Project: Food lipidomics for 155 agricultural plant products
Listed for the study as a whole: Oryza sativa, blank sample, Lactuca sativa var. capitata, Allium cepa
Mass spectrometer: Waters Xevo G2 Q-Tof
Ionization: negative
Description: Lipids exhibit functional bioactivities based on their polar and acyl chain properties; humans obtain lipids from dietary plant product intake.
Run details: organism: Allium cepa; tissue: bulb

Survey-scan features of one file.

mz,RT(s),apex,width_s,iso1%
161.8912,592,2.6e2,3,-
124.0533,592,2.1e2,3,-
734.4639,593,1.8e2,3,-
106.0414,593,2.5e2,4,-
485.2735,593,2.9e2,2,-
157.9290,594,2.8e2,3,-
324.7089,594,3.0e2,3,-
124.0476,594,2.2e2,2,-
195.8061,594,4.8e2,1,-
199.8057,594,2.6e2,1,-
142.8800,594,2.5e2,2,-
107.0201,594,2.1e2,1,-
197.8045,594,6.7e2,3,-
673.4758,595,4.0e2,2,-
231.9261,595,1.8e2,2,-
119.9443,595,3.0e2,1,-
320.7202,595,3.9e2,3,-
137.0081,595,2.1e2,2,-
144.8823,595,2.6e2,2,-
139.0107,595,2.2e2,1,-
729.4140,596,1.8e2,2,-
226.8974,596,3.0e2,1,-
123.0581,596,2.8e2,4,-
134.0352,597,3.8e2,3,-
696.4781,597,3.7e2,1,-
106.0427,597,3.1e2,2,-
769.3905,597,2.4e2,2,-
187.9366,597,2.7e2,2,-
146.9643,597,2.2e2,3,-
221.8419,597,2.5e2,4,-
199.8045,597,3.1e2,2,-
142.8809,598,3.8e2,4,-
430.6217,598,2.0e2,3,-
320.7155,598,4.4e2,3,-
219.8463,598,2.4e2,3,-
127.0518,598,2.8e2,4,-
734.4629,598,2.6e2,2,-
322.7145,599,5.2e2,4,-
139.0012,599,3.4e2,2,-
101.9343,599,3.0e2,2,-
697.4736,599,3.4e2,6,-
756.4278,599,1.9e2,3,-
162.8366,599,1.8e2,4,-
672.4644,600,5.0e2,5,-
692.4340,600,4.2e2,5,-
219.8427,600,2.2e2,3,-
144.8783,600,2.6e2,2,-
695.4594,601,6.2e2,1,-
123.0534,601,3.0e2,2,-
767.4175,601,2.3e2,2,-
148.0530,601,2.0e2,1,-
219.8408,601,5.1e2,1,-
127.0501,601,2.0e2,3,-
699.4975,602,3.5e2,2,-
124.0521,602,2.2e2,2,-
195.8057,602,3.9e2,2,-
144.8835,602,2.6e2,3,-
142.8844,602,2.5e2,3,-
106.0407,602,5.3e2,1,-
789.3897,602,2.7e2,2,-
937.5237,603,2.0e2,2,-
133.0412,603,4.5e2,2,-
174.9536,603,3.4e2,1,-
120.0568,603,2.8e2,2,-
110.0421,603,2.0e2,3,-
226.9003,604,3.0e2,2,-
105.0461,604,1.9e2,2,-
673.4714,605,2.2e2,1,-
101.9328,605,1.9e2,4,-
182.8364,605,3.1e2,1,-
146.9651,605,2.7e2,2,-
485.2771,605,2.0e2,2,-
811.3672,605,3.0e2,1,-
144.8815,605,3.8e2,2,-
699.4860,605,2.1e2,1,-
320.7151,606,4.0e2,5,-
672.4659,606,3.3e2,4,-
136.0499,606,4.8e2,2,-
485.2842,606,2.4e2,2,-
134.8921,606,2.0e2,4,-
197.8067,607,5.3e2,7,-
756.4329,607,2.5e2,3,-
146.8842,608,3.2e2,1,-
199.8047,608,2.2e2,3,-
699.4992,608,2.2e2,2,-
148.0474,608,1.9e2,2,-
162.8417,608,2.6e2,1,-
110.0420,608,3.8e2,1,-
695.4678,609,4.7e2,1,-
194.0790,609,2.0e2,2,-
727.4078,609,2.0e2,3,-
195.8071,609,5.5e2,2,-
692.4403,609,3.4e2,2,-
257.8209,610,2.3e2,2,-
187.9450,610,2.1e2,4,-
139.0077,610,2.0e2,1,-
180.8614,610,1.8e2,2,-
144.8804,610,4.6e2,2,-
127.0518,611,5.7e2,2,-
124.0507,611,4.6e2,2,-
